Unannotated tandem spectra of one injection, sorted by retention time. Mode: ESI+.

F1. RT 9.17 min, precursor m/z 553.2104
peaks = [
    (69.070, 0.02),
    (194.021, 0.04),
    (209.045, 1.00),
    (210.048, 0.12),
    (211.052, 0.01),
    (277.107, 0.13),
    (278.110, 0.02)
]

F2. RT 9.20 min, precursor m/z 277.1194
peaks = [
    (69.070, 0.08),
    (82.041, 0.03),
    (92.025, 0.02),
    (109.029, 0.05),
    (110.036, 0.07),
    (120.021, 0.03),
    (121.028, 0.02),
    (138.031, 0.08),
    (149.024, 0.03),
    (166.026, 0.12),
    (194.021, 1.00),
    (195.024, 0.15),
    (196.026, 0.02),
    (209.044, 0.12)
]

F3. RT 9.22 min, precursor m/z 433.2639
peaks = [
    (81.070, 0.47),
    (93.070, 0.49),
    (95.086, 0.90),
    (105.070, 0.61),
    (107.086, 0.54),
    (109.101, 0.82),
    (119.086, 0.60),
    (133.101, 1.00),
    (145.101, 0.71),
    (147.117, 0.57),
    (157.101, 0.53),
    (159.117, 0.50),
    (203.107, 0.62),
    (239.142, 0.45)
]

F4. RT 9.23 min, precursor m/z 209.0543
peaks = [
    (56.965, 0.35),
    (81.034, 0.19),
    (82.041, 0.53),
    (91.054, 0.21),
    (92.026, 0.63),
    (109.028, 0.45),
    (110.036, 0.57),
    (120.020, 0.54),
    (137.024, 0.18),
    (138.031, 0.42),
    (138.992, 0.15),
    (148.016, 0.18),
    (166.026, 0.63),
    (194.021, 1.00)
]

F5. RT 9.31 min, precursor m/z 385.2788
peaks = [
    (55.055, 0.91),
    (81.070, 0.78),
    (93.070, 0.92),
    (95.085, 0.79),
    (105.070, 0.91),
    (107.086, 0.99),
    (109.101, 0.87),
    (119.086, 0.86),
    (121.102, 0.75),
    (133.102, 1.00),
    (135.117, 0.90),
    (145.101, 0.87),
    (147.117, 0.85),
    (159.117, 0.79)
]

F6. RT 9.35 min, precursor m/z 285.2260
peaks = [
    (55.055, 0.97),
    (56.965, 0.80),
    (79.055, 0.44),
    (81.070, 0.66),
    (91.054, 0.86),
    (93.070, 0.72),
    (95.086, 0.67),
    (105.070, 1.00),
    (107.086, 0.52),
    (119.085, 0.68),
    (131.085, 0.49),
    (145.101, 0.46),
    (175.027, 0.40),
    (193.038, 0.65)
]

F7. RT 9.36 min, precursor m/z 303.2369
peaks = [
    (56.965, 0.35),
    (81.070, 0.23),
    (91.054, 0.24),
    (93.070, 0.29),
    (95.085, 0.24),
    (105.070, 0.37),
    (107.086, 0.21),
    (119.086, 0.23),
    (131.086, 0.16),
    (133.101, 0.17),
    (143.085, 0.19),
    (145.101, 0.19),
    (175.028, 0.29),
    (193.038, 1.00)
]

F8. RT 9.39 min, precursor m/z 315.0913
peaks = [
    (108.057, 0.10),
    (135.044, 0.13),
    (201.054, 0.04),
    (229.049, 0.37),
    (230.053, 0.05),
    (257.044, 0.60),
    (258.047, 0.09),
    (271.060, 0.06),
    (272.067, 0.19),
    (285.039, 0.76),
    (286.042, 0.14),
    (299.055, 0.65),
    (300.062, 1.00),
    (301.066, 0.19)
]

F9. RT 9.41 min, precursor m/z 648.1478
peaks = [
    (300.063, 0.14),
    (301.067, 0.02),
    (315.086, 1.00),
    (316.090, 0.25),
    (317.092, 0.04),
    (337.068, 0.07),
    (353.033, 0.02),
    (371.043, 0.03),
    (389.054, 0.20),
    (390.059, 0.03),
    (407.065, 0.28),
    (408.069, 0.05),
    (409.069, 0.01)
]

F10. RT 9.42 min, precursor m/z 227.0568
peaks = [
    (55.054, 0.18),
    (56.965, 1.00),
    (67.055, 0.10),
    (74.976, 0.08),
    (79.054, 0.18),
    (81.070, 0.14),
    (91.054, 0.33),
    (93.070, 0.19),
    (95.086, 0.08),
    (105.070, 0.24),
    (107.086, 0.11),
    (110.996, 0.08),
    (119.085, 0.11),
    (161.018, 0.09)
]

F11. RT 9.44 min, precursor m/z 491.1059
peaks = [
    (101.060, 0.08),
    (118.086, 0.09),
    (131.117, 0.11),
    (133.102, 0.07),
    (159.113, 0.27),
    (300.063, 0.62),
    (301.066, 0.13),
    (315.086, 1.00),
    (316.090, 0.18),
    (389.057, 0.26),
    (392.042, 0.24),
    (407.064, 0.55),
    (407.175, 0.16),
    (408.069, 0.09)
]

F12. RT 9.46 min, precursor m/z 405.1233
peaks = [
    (57.070, 0.40),
    (81.070, 0.41),
    (83.049, 0.40),
    (95.085, 0.44),
    (105.070, 0.81),
    (107.085, 0.37),
    (109.102, 0.41),
    (119.085, 0.77),
    (133.101, 0.64),
    (145.101, 0.81),
    (159.117, 0.43),
    (171.138, 1.00),
    (185.133, 0.36),
    (203.106, 0.48)
]

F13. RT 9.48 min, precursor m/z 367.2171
peaks = [
    (81.070, 0.69),
    (91.054, 0.58),
    (93.070, 1.00),
    (95.086, 0.74),
    (105.070, 0.88),
    (107.086, 0.84),
    (119.085, 0.84),
    (121.101, 0.65),
    (131.086, 0.46),
    (133.101, 0.76),
    (145.101, 0.63),
    (147.117, 0.48),
    (157.100, 0.46),
    (159.117, 0.52)
]

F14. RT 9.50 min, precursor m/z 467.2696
peaks = [
    (81.070, 0.44),
    (83.049, 0.62),
    (93.070, 0.45),
    (95.085, 0.59),
    (101.060, 1.00),
    (107.086, 0.63),
    (109.102, 0.44),
    (121.101, 0.58),
    (133.101, 0.57),
    (145.101, 0.48),
    (147.117, 0.41),
    (159.117, 0.43),
    (175.148, 0.46),
    (309.170, 0.53)
]

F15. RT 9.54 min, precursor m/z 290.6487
peaks = [
    (55.054, 0.26),
    (56.965, 0.50),
    (79.054, 0.29),
    (81.070, 0.33),
    (91.054, 0.44),
    (93.070, 0.54),
    (105.070, 0.56),
    (107.086, 0.48),
    (119.086, 0.42),
    (131.086, 0.29),
    (133.101, 0.30),
    (145.102, 0.27),
    (175.028, 0.29),
    (193.039, 1.00)
]

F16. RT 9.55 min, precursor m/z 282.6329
peaks = [
    (55.055, 0.18),
    (56.965, 0.59),
    (81.070, 0.13),
    (91.055, 0.19),
    (93.070, 0.15),
    (95.086, 0.11),
    (105.070, 0.26),
    (119.086, 0.18),
    (131.086, 0.11),
    (139.007, 0.12),
    (145.101, 0.14),
    (157.017, 0.21),
    (175.028, 0.33),
    (193.039, 1.00)
]

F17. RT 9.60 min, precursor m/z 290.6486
peaks = [
    (55.055, 0.25),
    (56.965, 0.50),
    (79.055, 0.27),
    (81.070, 0.37),
    (91.054, 0.33),
    (93.070, 0.48),
    (95.086, 0.31),
    (105.070, 0.48),
    (107.086, 0.34),
    (119.085, 0.43),
    (131.086, 0.26),
    (145.101, 0.28),
    (175.028, 0.34),
    (193.038, 1.00)
]

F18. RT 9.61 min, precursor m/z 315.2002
peaks = [
    (79.054, 0.48),
    (81.070, 0.52),
    (91.054, 0.66),
    (93.070, 0.75),
    (95.085, 0.42),
    (105.070, 0.84),
    (107.086, 0.54),
    (119.086, 0.62),
    (131.086, 0.43),
    (145.101, 0.57),
    (257.044, 0.64),
    (285.040, 0.69),
    (299.055, 0.65),
    (300.062, 1.00)
]

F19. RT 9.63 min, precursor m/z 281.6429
peaks = [
    (55.054, 0.24),
    (56.965, 0.76),
    (81.070, 0.20),
    (91.054, 0.23),
    (93.070, 0.20),
    (95.086, 0.16),
    (105.070, 0.29),
    (107.086, 0.16),
    (119.086, 0.20),
    (131.085, 0.18),
    (133.101, 0.14),
    (157.018, 0.21),
    (175.028, 0.41),
    (193.039, 1.00)
]

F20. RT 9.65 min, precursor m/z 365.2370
peaks = [
    (81.070, 0.55),
    (93.070, 1.00),
    (95.086, 0.75),
    (105.070, 0.94),
    (107.086, 0.79),
    (119.085, 0.94),
    (121.101, 0.49),
    (131.085, 0.53),
    (133.102, 0.75),
    (145.101, 0.90),
    (147.118, 0.59),
    (159.117, 0.64),
    (171.116, 0.49),
    (173.133, 0.49)
]

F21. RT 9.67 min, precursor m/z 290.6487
peaks = [
    (55.054, 0.24),
    (56.965, 0.39),
    (79.055, 0.17),
    (81.070, 0.19),
    (91.054, 0.19),
    (93.070, 0.24),
    (95.085, 0.19),
    (105.070, 0.33),
    (107.086, 0.20),
    (119.086, 0.27),
    (131.085, 0.19),
    (157.017, 0.18),
    (175.028, 0.40),
    (193.038, 1.00)
]

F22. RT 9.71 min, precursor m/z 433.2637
peaks = [
    (81.070, 0.52),
    (83.049, 1.00),
    (93.070, 0.51),
    (95.085, 0.63),
    (101.060, 0.58),
    (105.070, 0.61),
    (119.086, 0.60),
    (133.101, 0.57),
    (145.101, 0.68),
    (157.101, 0.52),
    (159.117, 0.56),
    (203.107, 0.86),
    (239.144, 0.78),
    (257.154, 0.68)
]

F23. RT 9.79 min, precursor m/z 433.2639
peaks = [
    (83.049, 0.63),
    (93.070, 0.72),
    (95.086, 0.82),
    (105.070, 0.66),
    (107.086, 0.86),
    (109.102, 0.64),
    (119.086, 0.62),
    (131.086, 0.58),
    (133.101, 0.81),
    (145.101, 0.86),
    (147.117, 0.57),
    (159.117, 0.94),
    (161.133, 1.00),
    (201.164, 0.87)
]

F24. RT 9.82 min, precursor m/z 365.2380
peaks = [
    (81.033, 0.49),
    (81.070, 0.64),
    (91.054, 0.57),
    (93.070, 0.86),
    (95.086, 0.70),
    (105.070, 0.92),
    (107.085, 0.72),
    (119.086, 0.70),
    (131.085, 0.60),
    (133.101, 0.62),
    (143.086, 0.53),
    (145.101, 1.00),
    (157.101, 0.53),
    (159.117, 0.58)
]

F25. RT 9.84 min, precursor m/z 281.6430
peaks = [
    (55.054, 0.20),
    (56.965, 0.84),
    (79.054, 0.15),
    (81.070, 0.19),
    (91.054, 0.26),
    (93.070, 0.22),
    (95.085, 0.17),
    (105.070, 0.34),
    (107.086, 0.15),
    (119.086, 0.20),
    (139.006, 0.21),
    (157.017, 0.34),
    (175.028, 0.55),
    (193.039, 1.00)
]

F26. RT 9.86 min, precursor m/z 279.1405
peaks = [
    (55.055, 0.26),
    (56.965, 0.98),
    (79.054, 0.18),
    (81.070, 0.23),
    (91.054, 0.28),
    (93.070, 0.22),
    (95.085, 0.18),
    (105.070, 0.37),
    (119.086, 0.17),
    (139.007, 0.18),
    (157.017, 0.26),
    (175.028, 0.52),
    (193.039, 1.00),
    (194.021, 0.46)
]

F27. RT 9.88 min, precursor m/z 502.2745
peaks = [
    (55.054, 0.22),
    (81.070, 0.12),
    (83.049, 0.36),
    (95.085, 0.12),
    (101.060, 1.00),
    (118.086, 0.21),
    (133.101, 0.11),
    (159.117, 0.12),
    (193.039, 0.24),
    (215.144, 0.12),
    (347.153, 0.13),
    (365.163, 0.14),
    (447.206, 0.25),
    (449.219, 0.11)
]

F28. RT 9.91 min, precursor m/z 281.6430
peaks = [
    (55.054, 0.27),
    (56.965, 0.69),
    (81.070, 0.17),
    (91.054, 0.24),
    (93.070, 0.18),
    (95.085, 0.13),
    (105.070, 0.31),
    (107.086, 0.15),
    (119.086, 0.20),
    (131.086, 0.14),
    (145.101, 0.14),
    (157.017, 0.21),
    (175.028, 0.38),
    (193.038, 1.00)
]

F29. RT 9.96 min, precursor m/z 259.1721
peaks = [
    (55.055, 0.38),
    (56.965, 0.86),
    (79.054, 0.28),
    (81.070, 0.25),
    (91.054, 0.69),
    (93.070, 0.43),
    (95.085, 0.24),
    (105.070, 0.84),
    (107.086, 0.31),
    (119.086, 0.44),
    (131.086, 0.26),
    (145.101, 0.23),
    (175.028, 0.35),
    (193.039, 1.00)
]

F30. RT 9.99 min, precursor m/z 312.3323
peaks = [
    (46.065, 1.00),
    (55.054, 0.37),
    (56.965, 0.21),
    (57.070, 0.92),
    (71.086, 0.22),
    (72.044, 0.89),
    (95.086, 0.19),
    (100.076, 0.24),
    (102.091, 0.42),
    (105.070, 0.20),
    (116.107, 0.70),
    (130.123, 0.24),
    (175.028, 0.24),
    (193.039, 0.58)
]

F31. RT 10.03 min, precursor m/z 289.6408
peaks = [
    (56.965, 0.40),
    (79.054, 0.29),
    (81.070, 0.31),
    (91.054, 0.41),
    (93.070, 0.36),
    (95.086, 0.31),
    (105.070, 0.58),
    (107.085, 0.36),
    (119.085, 0.41),
    (131.086, 0.28),
    (133.101, 0.27),
    (145.101, 0.27),
    (175.028, 0.29),
    (193.038, 1.00)
]

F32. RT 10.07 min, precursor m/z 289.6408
peaks = [
    (55.055, 0.36),
    (56.965, 0.53),
    (81.070, 0.41),
    (91.054, 0.46),
    (93.070, 0.41),
    (105.070, 0.58),
    (107.085, 0.35),
    (119.085, 0.49),
    (131.085, 0.36),
    (145.101, 0.28),
    (175.028, 0.37),
    (192.042, 0.35),
    (193.038, 1.00),
    (221.080, 0.48)
]

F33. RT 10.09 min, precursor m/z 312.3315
peaks = [
    (46.065, 1.00),
    (55.054, 0.29),
    (57.070, 0.82),
    (71.085, 0.23),
    (72.044, 0.71),
    (81.069, 0.17),
    (100.076, 0.18),
    (102.092, 0.43),
    (105.070, 0.25),
    (116.107, 0.64),
    (119.085, 0.18),
    (130.123, 0.29),
    (175.028, 0.28),
    (193.038, 0.77)
]

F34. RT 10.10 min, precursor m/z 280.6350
peaks = [
    (55.054, 0.26),
    (56.965, 0.63),
    (79.054, 0.15),
    (81.070, 0.16),
    (91.054, 0.26),
    (93.070, 0.19),
    (95.086, 0.13),
    (105.070, 0.32),
    (119.085, 0.18),
    (131.085, 0.12),
    (139.007, 0.13),
    (157.017, 0.23),
    (175.028, 0.39),
    (193.038, 1.00)
]

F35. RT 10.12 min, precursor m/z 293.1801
peaks = [
    (79.054, 0.48),
    (81.070, 0.49),
    (91.054, 0.59),
    (93.070, 0.66),
    (105.070, 0.63),
    (107.086, 0.59),
    (119.085, 0.44),
    (131.086, 0.38),
    (162.031, 0.63),
    (179.034, 0.46),
    (190.026, 0.86),
    (193.038, 0.57),
    (207.029, 1.00),
    (208.036, 0.80)
]

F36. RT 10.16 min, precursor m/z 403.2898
peaks = [
    (81.070, 0.55),
    (83.049, 0.95),
    (93.070, 0.51),
    (95.085, 0.78),
    (101.060, 1.00),
    (105.070, 0.53),
    (107.086, 0.63),
    (109.101, 0.52),
    (119.085, 0.41),
    (133.101, 0.51),
    (145.101, 0.43),
    (147.117, 0.45),
    (159.117, 0.46),
    (227.179, 0.41)
]

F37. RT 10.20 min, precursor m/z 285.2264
peaks = [
    (55.054, 0.43),
    (56.965, 0.72),
    (67.054, 0.37),
    (79.054, 0.45),
    (81.070, 0.58),
    (91.054, 0.66),
    (93.070, 0.76),
    (95.085, 0.53),
    (105.070, 1.00),
    (107.086, 0.53),
    (119.086, 0.66),
    (131.085, 0.41),
    (145.101, 0.50),
    (193.038, 0.95)
]

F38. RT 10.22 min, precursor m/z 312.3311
peaks = [
    (46.065, 0.95),
    (55.055, 0.15),
    (57.070, 1.00),
    (71.085, 0.24),
    (72.044, 0.77),
    (81.070, 0.13),
    (100.076, 0.17),
    (102.091, 0.47),
    (105.070, 0.11),
    (116.107, 0.72),
    (119.085, 0.11),
    (130.123, 0.28),
    (193.038, 0.22),
    (225.043, 0.11)
]

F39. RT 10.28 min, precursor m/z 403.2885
peaks = [
    (55.055, 0.49),
    (81.070, 0.87),
    (83.049, 0.82),
    (93.070, 0.64),
    (95.086, 1.00),
    (101.060, 0.45),
    (105.070, 0.59),
    (107.086, 0.68),
    (109.101, 0.54),
    (119.085, 0.49),
    (133.101, 0.47),
    (145.101, 0.49),
    (147.117, 0.58),
    (159.117, 0.55)
]

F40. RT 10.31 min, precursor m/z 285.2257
peaks = [
    (55.054, 0.42),
    (56.965, 0.70),
    (79.054, 0.31),
    (81.070, 0.45),
    (91.054, 0.52),
    (93.070, 0.57),
    (95.085, 0.44),
    (105.070, 0.92),
    (107.086, 0.49),
    (119.086, 0.69),
    (131.085, 0.45),
    (145.101, 0.44),
    (175.028, 0.37),
    (193.038, 1.00)
]

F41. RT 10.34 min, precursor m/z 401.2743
peaks = [
    (55.054, 0.85),
    (81.070, 0.79),
    (83.049, 0.81),
    (93.070, 0.76),
    (95.085, 0.90),
    (105.070, 1.00),
    (107.086, 0.83),
    (109.101, 0.55),
    (119.086, 0.71),
    (131.085, 0.52),
    (133.101, 0.62),
    (145.101, 0.70),
    (147.117, 0.93),
    (159.117, 0.76)
]

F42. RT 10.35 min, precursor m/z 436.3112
peaks = [
    (55.054, 0.64),
    (81.070, 0.67),
    (83.049, 1.00),
    (93.070, 0.62),
    (95.086, 0.69),
    (105.070, 0.66),
    (107.086, 0.70),
    (119.086, 0.50),
    (121.101, 0.47),
    (133.101, 0.50),
    (145.101, 0.52),
    (157.101, 0.47),
    (159.117, 0.61),
    (199.148, 0.45)
]

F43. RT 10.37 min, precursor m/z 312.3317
peaks = [
    (46.065, 1.00),
    (55.055, 0.16),
    (57.070, 0.98),
    (71.086, 0.28),
    (72.044, 0.73),
    (81.070, 0.11),
    (95.086, 0.11),
    (100.075, 0.23),
    (102.091, 0.53),
    (105.070, 0.13),
    (116.107, 0.68),
    (130.122, 0.29),
    (144.138, 0.10),
    (193.039, 0.13)
]

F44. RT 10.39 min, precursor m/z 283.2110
peaks = [
    (55.055, 0.51),
    (81.070, 0.54),
    (91.054, 0.67),
    (93.070, 0.58),
    (95.085, 0.41),
    (105.070, 1.00),
    (107.085, 0.45),
    (119.086, 0.76),
    (131.086, 0.50),
    (143.086, 0.47),
    (145.102, 0.55),
    (157.101, 0.40),
    (193.038, 0.43),
    (195.054, 0.66)
]

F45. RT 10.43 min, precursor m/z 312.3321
peaks = [
    (46.065, 0.99),
    (55.054, 0.18),
    (57.070, 1.00),
    (69.070, 0.10),
    (71.086, 0.28),
    (72.044, 0.79),
    (95.085, 0.11),
    (100.076, 0.23),
    (102.091, 0.65),
    (105.070, 0.13),
    (116.107, 0.83),
    (119.086, 0.10),
    (130.123, 0.29),
    (144.138, 0.12)
]

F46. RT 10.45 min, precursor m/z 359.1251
peaks = [
    (95.085, 0.03),
    (119.085, 0.03),
    (135.044, 0.09),
    (273.076, 0.03),
    (283.061, 0.04),
    (299.055, 0.03),
    (300.062, 0.07),
    (301.070, 0.18),
    (302.075, 0.03),
    (315.087, 0.03),
    (329.066, 1.00),
    (330.068, 0.19),
    (343.080, 0.06),
    (344.087, 0.03)
]

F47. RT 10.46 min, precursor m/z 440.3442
peaks = [
    (81.070, 0.43),
    (93.070, 0.61),
    (95.085, 0.78),
    (105.070, 0.64),
    (107.086, 0.79),
    (109.101, 0.58),
    (119.085, 0.72),
    (121.101, 0.69),
    (133.101, 0.79),
    (145.102, 0.67),
    (147.117, 0.69),
    (157.102, 0.49),
    (159.117, 0.80),
    (161.132, 1.00)
]

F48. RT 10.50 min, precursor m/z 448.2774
peaks = [
    (83.049, 0.40),
    (95.085, 0.35),
    (101.060, 0.57),
    (105.070, 0.37),
    (107.085, 0.35),
    (119.085, 0.36),
    (121.101, 0.37),
    (133.101, 0.41),
    (145.101, 0.56),
    (147.117, 0.37),
    (157.101, 0.31),
    (159.117, 0.40),
    (239.143, 1.00),
    (257.153, 0.56)
]

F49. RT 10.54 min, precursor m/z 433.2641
peaks = [
    (81.070, 0.22),
    (83.049, 1.00),
    (95.086, 0.26),
    (101.060, 0.51),
    (105.070, 0.29),
    (107.086, 0.26),
    (109.102, 0.29),
    (119.086, 0.28),
    (133.101, 0.31),
    (145.101, 0.26),
    (203.107, 0.43),
    (211.148, 0.27),
    (239.144, 0.59),
    (257.153, 0.40)
]

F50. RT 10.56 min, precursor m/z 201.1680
peaks = [
    (55.055, 0.17),
    (79.054, 0.23),
    (91.054, 0.57),
    (105.070, 0.90),
    (115.054, 0.55),
    (116.061, 0.16),
    (117.070, 0.41),
    (119.085, 0.37),
    (128.062, 0.29),
    (129.070, 0.59),
    (130.077, 0.61),
    (131.084, 0.25),
    (143.086, 0.19),
    (145.101, 1.00)
]

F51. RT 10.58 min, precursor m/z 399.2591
peaks = [
    (81.070, 0.21),
    (83.049, 0.21),
    (93.070, 0.26),
    (95.085, 0.30),
    (101.060, 0.30),
    (105.070, 0.31),
    (107.085, 0.22),
    (119.085, 0.27),
    (133.101, 0.35),
    (145.101, 0.27),
    (147.118, 0.21),
    (159.117, 0.24),
    (183.117, 0.19),
    (283.263, 1.00)
]

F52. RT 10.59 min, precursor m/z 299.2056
peaks = [
    (81.070, 0.47),
    (91.054, 0.93),
    (93.070, 0.62),
    (95.086, 0.51),
    (105.070, 1.00),
    (107.085, 0.44),
    (117.070, 0.40),
    (119.085, 0.73),
    (129.070, 0.35),
    (131.086, 0.57),
    (133.102, 0.41),
    (145.101, 0.41),
    (157.101, 0.42),
    (193.038, 0.45)
]

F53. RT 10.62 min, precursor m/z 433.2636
peaks = [
    (81.070, 0.39),
    (83.049, 0.63),
    (93.070, 0.40),
    (95.086, 0.45),
    (101.060, 0.51),
    (105.070, 0.47),
    (107.086, 0.37),
    (119.086, 0.49),
    (145.101, 0.38),
    (203.107, 0.84),
    (211.148, 0.46),
    (239.143, 1.00),
    (257.154, 0.81),
    (297.185, 0.41)
]

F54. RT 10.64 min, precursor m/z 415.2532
peaks = [
    (55.055, 0.46),
    (81.070, 0.41),
    (83.049, 0.66),
    (93.070, 0.39),
    (95.085, 0.49),
    (101.060, 0.46),
    (105.070, 0.41),
    (107.086, 0.37),
    (119.086, 0.42),
    (145.102, 0.40),
    (203.107, 1.00),
    (211.148, 0.39),
    (239.143, 0.64),
    (257.154, 0.62)
]

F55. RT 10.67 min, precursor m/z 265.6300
peaks = [
    (55.054, 0.97),
    (56.965, 0.63),
    (79.054, 0.36),
    (81.070, 0.45),
    (91.054, 0.75),
    (93.070, 0.35),
    (95.086, 0.49),
    (98.984, 0.76),
    (105.070, 1.00),
    (107.086, 0.35),
    (119.086, 0.57),
    (133.102, 0.40),
    (145.102, 0.41),
    (193.037, 0.48)
]

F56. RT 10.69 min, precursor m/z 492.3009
peaks = [
    (55.054, 0.28),
    (83.049, 0.83),
    (107.086, 0.32),
    (119.086, 0.28),
    (133.101, 0.33),
    (145.102, 0.31),
    (147.117, 0.29),
    (159.117, 0.31),
    (161.133, 1.00),
    (201.164, 0.41),
    (229.159, 0.37),
    (231.138, 0.41),
    (257.154, 0.59),
    (275.164, 0.36)
]

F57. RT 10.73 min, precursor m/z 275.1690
peaks = [
    (55.054, 0.26),
    (56.965, 0.78),
    (79.054, 0.39),
    (81.070, 0.46),
    (91.054, 0.62),
    (93.070, 0.47),
    (105.070, 1.00),
    (107.086, 0.26),
    (119.086, 0.55),
    (131.086, 0.24),
    (133.101, 0.23),
    (161.132, 0.33),
    (193.038, 0.26),
    (194.021, 0.34)
]

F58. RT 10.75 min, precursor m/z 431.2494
peaks = [
    (55.054, 0.49),
    (81.070, 0.35),
    (83.049, 0.62),
    (93.070, 0.42),
    (95.085, 0.35),
    (101.060, 0.33),
    (105.070, 0.36),
    (107.086, 0.43),
    (119.086, 0.35),
    (133.102, 0.36),
    (145.101, 0.36),
    (159.117, 0.49),
    (161.133, 1.00),
    (201.164, 0.41)
]

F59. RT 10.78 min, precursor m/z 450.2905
peaks = [
    (55.055, 0.63),
    (83.049, 0.94),
    (89.060, 0.67),
    (119.085, 0.78),
    (121.101, 0.64),
    (133.101, 1.00),
    (145.101, 0.80),
    (147.117, 0.65),
    (155.071, 0.99),
    (159.117, 0.94),
    (161.132, 0.73),
    (239.144, 0.87),
    (286.048, 0.80),
    (301.071, 1.00)
]

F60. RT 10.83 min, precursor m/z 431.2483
peaks = [
    (55.055, 1.00),
    (81.070, 0.34),
    (83.049, 0.95),
    (93.070, 0.42),
    (95.086, 0.38),
    (105.070, 0.37),
    (107.086, 0.38),
    (119.086, 0.48),
    (133.101, 0.71),
    (145.102, 0.49),
    (157.101, 0.37),
    (159.117, 0.70),
    (171.117, 0.34),
    (199.149, 0.43)
]

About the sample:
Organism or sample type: Psiadia dentata
Preparation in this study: Leaves dried, ASE extraction with ethyl acetate, fractionated into isohexane and methanol fractions; UHPLC-DAD-ESI-QTOF-MS/MS, positive mode, MS2 at 20 and 40 eV collision energy.
Study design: Leaves of the endemic Reunion Island plant Psiadia dentata were extracted with ethyl acetate and fractionated into isohexane and methanolic fractions. Fractions were profiled by UHPLC-QTOF MS/MS for molecular networking and dereplication of flavonoids, coumarins and diterpenoids.
Method: MS/MS collision energy 40 eV, positive mode
Material: leaves
Title: LC-MS/MS analysis of Psiadia dentata from Reunion Island
Accession: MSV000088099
